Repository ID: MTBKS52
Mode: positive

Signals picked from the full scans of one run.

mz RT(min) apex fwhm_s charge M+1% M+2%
130.964 10.05 4.7e1 25 - - -
446.250 10.05 3.7e1 6 - - -
241.883 10.05 3.5e1 20 - - -
165.986 10.06 1.9e1 6 - - -
143.953 10.07 1.7e1 4 - - -
447.246 10.07 1.4e1 3 - - -
111.978 10.08 1.8e1 6 - - -
156.966 10.08 1.5e1 5 - - -
115.962 10.09 3.1e1 5 - - -
112.517 10.10 1.4e1 5 - - -
128.949 10.11 5.8e1 24 - - -
437.189 10.11 2.1e1 8 - - -
100.506 10.11 3.8e1 47 - - -
169.978 10.11 2.0e1 7 - - -
145.930 10.11 2.0e1 4 - - -
157.084 10.11 1.9e1 6 - - -
154.982 10.11 1.7e1 6 - - -
144.985 10.12 1.1e1 7 - - -
117.956 10.14 1.2e1 2 - - -
141.957 10.15 6.1e1 6 - - -
243.883 10.15 1.4e1 4 - - -
186.952 10.16 6.1e1 3 - - -
115.963 10.17 3.5e1 6 - - -
112.955 10.18 1.5e1 6 - - -
337.233 10.18 1.2e1 4 - - -
186.955 10.22 5.6e1 4 - - -
303.881 10.22 1.6e1 4 - - -
128.951 10.23 6.4e1 13 - - -
367.140 10.23 1.2e1 6 - - -
124.956 10.23 1.0e1 3 - - -
366.138 10.24 1.1e1 4 - - -
141.959 10.25 6.4e1 9 - - -
241.877 10.25 2.6e1 4 - - -
114.967 10.26 1.3e1 4 - - -
699.339 10.27 3.7e1 4 - - -
143.956 10.27 2.7e1 5 - - -
730.264 10.27 2.1e1 10 - - -
337.242 10.29 1.4e1 3 - - -
112.958 10.31 2.0e1 13 - - -
694.403 10.31 1.7e1 5 - - -
112.514 10.31 1.4e1 9 - - -
117.959 10.32 1.5e1 4 - - -
113.016 10.32 1.3e1 8 - - -
335.243 10.32 1.2e1 2 - - -
186.955 10.33 5.8e1 7 - - -
184.979 10.35 2.3e1 5 - - -
659.351 10.35 1.6e1 3 - - -
100.008 10.35 1.4e1 3 - - -
171.988 10.35 1.1e1 7 - - -
143.961 10.36 2.9e1 6 - - -
101.070 10.37 1.1e1 4 - - -
117.954 10.38 1.2e1 7 - - -
165.980 10.38 1.1e1 8 - - -
130.963 10.38 3.8e1 8 - - -
141.953 10.39 4.7e1 10 - - -
154.987 10.39 1.8e1 5 - - -
154.980 10.40 1.9e1 6 - - -
143.956 10.41 2.5e1 6 - - -
335.251 10.41 2.2e1 3 - - -
128.949 10.42 5.4e1 4 - - -
113.015 10.42 1.4e1 3 - - -
169.975 10.43 1.6e1 5 - - -
139.985 10.44 3.4e1 12 - - -
165.984 10.44 1.3e1 7 - - -
113.965 10.46 4.9e1 4 - - -
186.954 10.49 5.6e1 5 - - -
140.953 10.49 1.4e1 4 - - -
354.274 10.49 3.8e1 4 - - -
695.403 10.49 1.9e1 5 - - -
368.141 10.50 1.5e1 6 - - -
112.517 10.50 1.0e1 5 - - -
117.955 10.51 1.2e1 3 - - -
110.016 10.55 4.1e1 46 - - -
143.959 10.55 3.0e1 6 - - -
241.881 10.55 2.8e1 7 - - -
117.957 10.55 1.1e1 7 - - -
731.273 10.55 6.0e1 11 - - -
169.972 10.57 1.9e1 6 - - -
571.231 10.57 1.5e1 5 - - -
368.647 10.57 1.0e1 4 - - -
114.969 10.58 1.6e1 4 - - -
140.990 10.58 1.4e1 6 - - -
309.200 10.59 1.4e1 6 - - -
705.304 10.60 1.8e1 4 - - -
617.233 10.60 1.6e1 4 - - -
101.508 10.60 1.1e1 4 - - -
367.138 10.61 4.2e1 8 - - -
115.962 10.61 2.6e1 19 - - -
111.982 10.61 2.2e1 15 - - -
140.994 10.62 1.8e1 6 - - -
184.982 10.63 2.7e1 18 - - -
139.986 10.65 3.8e1 11 - - -
143.958 10.65 2.6e1 6 - - -
171.986 10.65 1.0e1 5 - - -
241.882 10.66 2.8e1 5 - - -
677.364 10.66 1.6e1 5 1 56 -
113.960 10.67 5.6e1 5 - - -
154.989 10.67 1.7e1 5 - - -
677.382 10.67 1.3e1 8 - - -
128.950 10.68 5.2e1 23 - - -
367.143 10.69 5.1e1 5 - - -
335.250 10.69 2.8e1 4 - - -
182.965 10.69 1.9e1 8 - - -
286.117 10.69 1.5e1 6 - - -
368.135 10.70 3.2e1 3 2 42 -
732.281 10.70 3.1e1 6 - - -
520.324 10.70 3.0e1 5 - - -
368.142 10.71 2.5e1 4 - - -
275.201 10.71 1.8e1 3 - - -
243.204 10.71 1.2e1 2 - - -
286.623 10.71 1.1e1 5 - - -
113.012 10.72 1.5e1 7 - - -
169.968 10.73 1.3e1 4 - - -
112.954 10.74 1.7e1 5 - - -
159.962 10.76 1.6e1 10 - - -
112.514 10.76 1.5e1 12 - - -
113.962 10.77 6.4e1 8 - - -
186.956 10.77 6.3e1 29 - - -
113.014 10.77 1.6e1 10 - - -
111.980 10.80 2.2e1 3 - - -
142.991 10.81 1.2e1 5 - - -
492.258 10.83 4.1e1 5 - - -
157.078 10.83 1.3e1 5 - - -
115.965 10.84 3.4e1 10 - - -
111.517 10.85 2.8e1 32 - - -
112.961 10.85 1.7e1 9 - - -
182.972 10.86 1.9e1 5 - - -
184.984 10.87 2.9e1 6 - - -
139.986 10.87 3.9e1 8 - - -
112.517 10.87 1.3e1 4 - - -
114.972 10.87 1.1e1 4 - - -
130.963 10.89 3.6e1 6 - - -
140.993 10.89 2.4e1 12 - - -
520.252 10.90 6.3e1 10 - - -
578.263 10.90 1.3e1 3 - - -
520.262 10.91 5.3e1 5 1 26 -
110.016 10.91 4.2e1 27 - - -
158.000 10.91 1.1e1 5 - - -
141.957 10.92 5.9e1 23 - - -
100.011 10.93 1.6e1 6 - - -
258.875 10.95 1.1e1 4 - - -
348.127 10.97 1.1e1 4 - - -
169.971 10.98 1.5e1 4 - - -
278.216 10.98 3.6e1 7 - - -
182.974 10.98 2.1e1 7 - - -
169.975 10.98 1.5e1 4 - - -
156.981 10.98 1.4e1 5 - - -
577.268 10.99 3.5e1 5 - - -
100.008 10.99 1.3e1 10 - - -
186.960 11.00 5.4e1 5 - - -
141.960 11.01 6.0e1 2 - - -
111.979 11.01 1.7e1 8 - - -
278.211 11.04 3.9e1 6 - - -
130.964 11.04 3.8e1 20 - - -
577.275 11.05 4.3e1 5 - - -
142.990 11.06 1.1e1 7 - - -
333.234 11.07 6.2e1 3 - - -
115.966 11.07 3.1e1 4 - - -
154.992 11.07 1.5e1 5 - - -
111.520 11.09 2.9e1 10 - - -
113.015 11.09 1.8e1 10 - - -
527.236 11.09 2.7e1 2 - - -
334.243 11.09 2.0e1 5 - - -
112.518 11.09 1.9e1 4 - - -
101.504 11.09 1.0e1 12 - - -
111.981 11.10 1.8e1 5 - - -
143.957 11.12 3.4e1 25 - - -
184.980 11.12 3.2e1 18 - - -
140.994 11.12 2.4e1 9 - - -
258.880 11.15 1.6e1 4 - - -
115.961 11.15 3.1e1 5 - - -
128.950 11.16 4.7e1 25 - - -
241.882 11.16 2.9e1 14 - - -
113.009 11.16 1.1e1 3 - - -
139.986 11.17 4.0e1 14 - - -
182.977 11.17 2.3e1 3 - - -
522.358 11.17 1.1e1 4 - - -
143.960 11.18 3.2e1 3 - - -
527.239 11.19 3.6e1 3 - - -
112.513 11.20 1.6e1 10 - - -
558.152 11.20 1.3e1 4 - - -
505.245 11.20 3.0e1 13 - - -
580.269 11.20 1.1e1 3 - - -
113.014 11.21 1.7e1 10 - - -
141.957 11.22 5.6e1 5 - - -
479.291 11.22 3.2e1 4 - - -
494.315 11.22 1.0e1 4 - - -
186.958 11.24 5.7e1 12 - - -
291.191 11.26 3.1e1 4 - - -
111.516 11.26 3.0e1 23 - - -
101.066 11.26 1.2e1 6 - - -
243.876 11.26 1.1e1 6 - - -
139.985 11.26 3.6e1 5 - - -
169.976 11.26 1.6e1 6 - - -
165.986 11.26 1.3e1 7 - - -
633.185 11.27 2.1e1 5 - - -
112.961 11.27 2.0e1 6 - - -
140.993 11.28 2.0e1 7 - - -
115.963 11.31 2.7e1 12 - - -
1018.772 11.31 1.1e1 2 - - -
157.078 11.31 1.2e1 7 - - -
313.903 11.31 1.0e1 6 - - -
542.309 11.32 1.8e1 6 - - -
142.987 11.32 1.1e1 10 - - -
186.963 11.34 5.0e1 4 - - -
141.960 11.36 5.3e1 7 - - -
169.978 11.36 1.1e1 4 - - -
128.950 11.37 4.7e1 5 - - -
542.319 11.37 1.8e1 4 - - -
633.194 11.38 2.0e1 4 - - -
467.119 11.41 2.4e1 7 - - -
169.974 11.42 1.4e1 3 - - -
559.165 11.42 3.3e1 5 - - -
165.986 11.42 1.4e1 11 - - -
537.293 11.43 4.7e1 6 1 43 -
452.242 11.43 2.3e1 5 - - -
140.995 11.43 2.0e1 8 - - -
229.046 11.43 1.9e1 4 - - -
354.266 11.43 1.7e1 6 - - -
315.221 11.43 1.2e1 5 - - -
561.176 11.44 3.7e1 3 - - -
482.314 11.44 1.9e1 4 - - -
701.352 11.44 1.7e1 7 - - -
114.970 11.44 1.2e1 3 - - -
259.202 11.45 3.0e1 4 - - -
186.983 11.45 1.7e1 5 - - -
334.239 11.46 3.8e1 8 - - -
111.519 11.46 3.5e1 7 - - -
506.249 11.46 1.5e1 4 - - -
241.882 11.47 2.7e1 9 - - -
100.009 11.47 1.5e1 13 - - -
500.266 11.48 2.3e1 3 - - -
157.077 11.48 1.6e1 5 - - -
101.069 11.48 1.4e1 4 - - -
581.274 11.48 1.4e1 7 - - -
471.136 11.49 2.7e1 3 - - -
529.239 11.50 3.9e1 13 - - -
469.115 11.50 2.0e1 3 - - -
403.143 11.50 1.1e1 4 - - -
111.515 11.51 2.5e1 6 - - -
558.166 11.52 5.8e1 4 - - -
130.964 11.52 2.9e1 13 - - -
532.337 11.53 2.1e1 4 - - -
443.164 11.53 1.5e1 3 - - -
243.876 11.53 1.4e1 5 - - -
505.245 11.53 5.6e1 4 - - -
412.187 11.53 2.3e1 5 - - -
112.515 11.53 2.1e1 3 - - -
558.158 11.54 4.9e1 9 - - -
561.169 11.54 3.9e1 6 - - -
559.168 11.54 3.8e1 2 - - -
115.960 11.54 3.6e1 6 - - -
158.002 11.54 1.4e1 4 - - -
288.122 11.54 1.2e1 5 - - -
452.233 11.56 5.0e1 10 - - -
143.955 11.56 3.7e1 10 - - -
288.630 11.56 2.2e1 9 - - -
1025.605 11.56 1.1e1 3 - - -
633.183 11.57 2.9e1 4 - - -
412.205 11.58 3.5e1 7 - - -
229.041 11.58 2.4e1 2 - - -
574.232 11.58 1.2e1 6 - - -
560.163 11.59 1.6e1 5 - - -
278.625 11.59 1.0e1 7 - - -
596.291 11.59 1.6e1 6 - - -
545.794 11.59 1.3e1 4 - - -
619.247 11.60 4.1e1 8 - - -
632.177 11.60 2.5e1 6 - - -
117.957 11.60 1.5e1 10 - - -
184.985 11.61 3.5e1 8 - - -
156.981 11.63 1.2e1 4 - - -
241.880 11.64 2.5e1 7 - - -
597.278 11.64 2.0e1 3 - - -
114.966 11.64 1.1e1 6 - - -
635.189 11.64 3.9e1 9 - - -
165.981 11.64 1.5e1 5 - - -
568.220 11.65 4.2e1 5 - - -
130.965 11.65 2.6e1 13 - - -
261.219 11.66 5.9e1 5 - - -
115.960 11.66 2.6e1 3 - - -
355.270 11.66 1.8e1 4 - - -
157.077 11.67 1.6e1 4 - - -
569.234 11.68 3.5e1 2 - - -
539.297 11.68 2.4e1 3 - - -
311.034 11.68 1.1e1 5 - - -
573.234 11.69 1.1e1 4 - - -
337.267 11.70 2.3e1 11 - - -
245.869 11.70 1.2e1 6 - - -
113.960 11.71 4.6e1 3 - - -
128.948 11.71 4.1e1 19 - - -
258.893 11.71 1.0e1 4 - - -
115.962 11.73 2.9e1 13 - - -
113.013 11.73 2.1e1 28 - - -
169.973 11.74 1.3e1 5 - - -
154.964 11.74 1.1e1 6 - - -
101.067 11.75 1.6e1 13 - - -
182.965 11.75 3.8e1 6 - - -
337.272 11.75 1.8e1 8 - - -
243.881 11.75 1.5e1 5 - - -
156.985 11.77 1.3e1 5 - - -
112.954 11.77 1.1e1 5 - - -
279.227 11.78 6.3e1 12 - - -
117.958 11.78 1.7e1 4 - - -
165.987 11.78 1.5e1 5 - - -
523.271 11.79 3.8e1 8 - - -
184.982 11.80 4.6e1 9 - - -
280.235 11.80 1.7e1 4 - - -
141.958 11.80 5.4e1 4 - - -
112.516 11.80 2.5e1 37 - - -
130.964 11.82 2.4e1 11 - - -
186.959 11.83 5.2e1 7 - - -
143.959 11.83 4.0e1 11 - - -
142.988 11.83 1.8e1 9 - - -
241.879 11.85 3.4e1 8 - - -
165.984 11.85 1.7e1 3 - - -
125.961 11.85 1.4e1 3 - - -
1103.304 11.85 1.2e1 4 - - -
113.962 11.86 6.4e1 54 - - -
100.506 11.86 4.4e1 93 - - -
117.955 11.86 1.2e1 5 - - -
158.962 11.87 6.1e1 3 - - -
507.257 11.88 4.1e1 5 - - -
529.244 11.88 3.3e1 9 - - -
223.986 11.90 1.8e1 10 - - -
157.082 11.90 1.8e1 12 - - -
520.344 11.91 1.1e1 5 - - -
139.986 11.92 5.2e1 10 - - -
572.410 11.92 1.4e1 4 - - -
529.252 11.93 4.4e1 6 - - -
186.955 11.93 3.8e1 4 - - -
156.985 11.93 1.3e1 4 - - -
507.267 11.94 4.5e1 13 - - -
128.950 11.94 3.1e1 9 - - -
112.955 11.95 1.1e1 7 - - -
157.077 11.96 1.6e1 7 - - -
169.979 11.96 1.5e1 3 - - -
465.261 11.96 1.1e1 5 - - -
471.245 11.97 4.1e1 4 - - -
112.512 11.97 2.3e1 7 - - -
459.313 11.97 2.4e1 5 - - -
142.994 11.97 1.4e1 5 - - -
117.956 11.98 1.5e1 3 - - -
616.467 11.98 1.0e1 4 - - -
460.333 11.99 1.0e1 7 - - -
572.431 12.01 2.4e1 5 - - -
130.960 12.01 2.1e1 4 - - -
349.298 12.01 1.2e1 6 - - -
485.358 12.01 1.1e1 4 - - -
371.280 12.02 2.3e1 3 - - -
140.958 12.02 1.4e1 5 - - -
101.003 12.02 1.3e1 6 - - -
141.958 12.03 6.5e1 11 - - -
533.355 12.03 3.9e1 4 - - -
410.338 12.03 2.4e1 3 - - -
145.951 12.03 2.3e1 4 - - -
137.965 12.03 1.2e1 2 - - -
269.203 12.04 3.3e1 9 - - -
169.972 12.04 1.4e1 5 - - -
128.951 12.05 3.0e1 7 - - -
144.980 12.05 1.2e1 5 - - -
528.404 12.06 5.1e1 8 - - -
115.963 12.06 3.5e1 24 - - -
416.292 12.06 2.3e1 7 - - -
291.251 12.07 3.8e1 4 - - -
322.296 12.07 2.4e1 5 - - -
423.320 12.08 4.6e1 5 - - -
533.352 12.08 3.6e1 5 - - -
322.286 12.08 2.3e1 5 - - -
467.353 12.08 2.1e1 5 - - -
423.330 12.09 5.8e1 6 - - -
100.013 12.09 1.3e1 4 - - -
159.962 12.09 1.2e1 8 - - -
186.958 12.10 4.3e1 8 - - -
366.316 12.11 5.5e1 7 - - -
349.290 12.11 2.1e1 4 - - -
396.325 12.12 6.1e1 5 - - -
410.345 12.12 4.3e1 6 - - -
142.961 12.12 1.1e1 4 - - -
111.980 12.13 1.6e1 11 - - -
579.285 12.13 5.2e1 7 1 35 -
184.982 12.13 4.3e1 14 - - -
337.270 12.13 2.0e1 5 - - -
156.987 12.13 1.4e1 5 - - -
459.321 12.14 3.1e1 8 - - -
415.289 12.15 6.3e1 4 - - -
241.880 12.15 3.2e1 10 - - -
128.948 12.15 2.7e1 9 - - -
130.966 12.15 2.3e1 5 - - -
597.291 12.15 2.1e1 6 - - -
100.009 12.15 1.9e1 8 - - -
371.274 12.16 6.0e1 5 - - -
110.016 12.16 4.3e1 75 - - -
243.882 12.16 2.4e1 4 - - -
223.990 12.16 2.2e1 6 - - -
169.977 12.16 1.0e1 7 - - -
372.267 12.17 1.4e1 3 - - -
277.176 12.18 2.9e1 5 - - -
101.070 12.18 1.4e1 9 - - -
112.953 12.19 1.1e1 4 - - -
371.267 12.19 5.8e1 4 - - -
